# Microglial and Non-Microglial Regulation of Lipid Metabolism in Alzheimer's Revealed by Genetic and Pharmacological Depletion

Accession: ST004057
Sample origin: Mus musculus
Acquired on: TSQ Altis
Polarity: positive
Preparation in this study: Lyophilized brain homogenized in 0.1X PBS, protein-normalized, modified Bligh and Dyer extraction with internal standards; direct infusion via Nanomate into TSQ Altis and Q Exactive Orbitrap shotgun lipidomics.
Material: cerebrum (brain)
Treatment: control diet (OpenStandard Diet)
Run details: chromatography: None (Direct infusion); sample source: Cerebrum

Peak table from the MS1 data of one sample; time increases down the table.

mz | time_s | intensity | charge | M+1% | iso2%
971.1 | 395 | 2.8e5 | - | - | -
713.1 | 395 | 2.6e5 | - | - | -
994.4 | 395 | 2.6e5 | - | - | -
636.9 | 396 | 3.1e5 | - | - | -
698.0 | 396 | 2.9e5 | - | - | -
951.3 | 396 | 2.5e5 | - | - | -
719.8 | 396 | 2.5e5 | - | - | -
830.6 | 397 | 5.2e5 | - | - | -
647.5 | 397 | 3.6e5 | - | - | -
645.3 | 397 | 3.5e5 | - | - | -
744.7 | 397 | 3.3e5 | - | - | -
868.0 | 397 | 2.7e5 | - | - | -
631.3 | 398 | 4.1e5 | - | - | -
674.7 | 398 | 3.6e5 | - | - | -
946.8 | 398 | 2.7e5 | - | - | -
750.2 | 398 | 4.8e5 | - | - | -
974.1 | 398 | 2.8e5 | - | - | -
928.3 | 400 | 2.6e5 | - | - | -
822.9 | 401 | 4.3e5 | - | - | -
691.5 | 401 | 3.0e5 | - | - | -
915.4 | 401 | 2.6e5 | - | - | -
993.9 | 401 | 2.5e5 | 1 | 78 | -
844.9 | 402 | 3.2e5 | - | - | -
687.7 | 402 | 2.8e5 | - | - | -
865.0 | 402 | 2.7e5 | - | - | -
885.5 | 402 | 3.1e5 | - | - | -
730.2 | 402 | 3.0e5 | - | - | -
827.1 | 402 | 2.9e5 | - | - | -
942.4 | 402 | 2.4e5 | - | - | -
675.1 | 403 | 3.2e5 | - | - | -
959.6 | 403 | 2.9e5 | - | - | -
630.7 | 403 | 2.5e5 | - | - | -
852.3 | 404 | 3.0e5 | - | - | -
930.2 | 405 | 3.0e5 | - | - | -
906.1 | 405 | 2.6e5 | - | - | -
866.3 | 405 | 2.5e5 | - | - | -
862.3 | 406 | 2.8e5 | - | - | -
881.8 | 406 | 2.7e5 | - | - | -
859.9 | 406 | 2.6e5 | - | - | -
867.6 | 406 | 2.5e5 | 1 | 77 | -
830.4 | 406 | 3.8e5 | - | - | -
878.4 | 406 | 2.8e5 | - | - | -
646.8 | 406 | 2.6e5 | - | - | -
710.2 | 407 | 3.8e5 | - | - | -
825.0 | 407 | 2.8e5 | - | - | -
625.4 | 407 | 2.4e5 | - | - | -
672.9 | 408 | 5.1e5 | - | - | -
669.6 | 408 | 2.9e5 | - | - | -
898.3 | 408 | 2.8e5 | - | - | -
902.2 | 409 | 2.6e5 | 1 | 86 | -
777.3 | 410 | 4.6e5 | - | - | -
846.8 | 410 | 3.2e5 | - | - | -
874.2 | 410 | 2.6e5 | - | - | -
668.9 | 411 | 2.4e5 | - | - | -
847.3 | 412 | 3.2e5 | - | - | -
878.5 | 412 | 3.0e5 | - | - | -
913.5 | 414 | 3.7e5 | - | - | -
612.2 | 414 | 2.8e5 | - | - | -
888.2 | 414 | 2.5e5 | - | - | -
867.2 | 414 | 2.6e5 | - | - | -
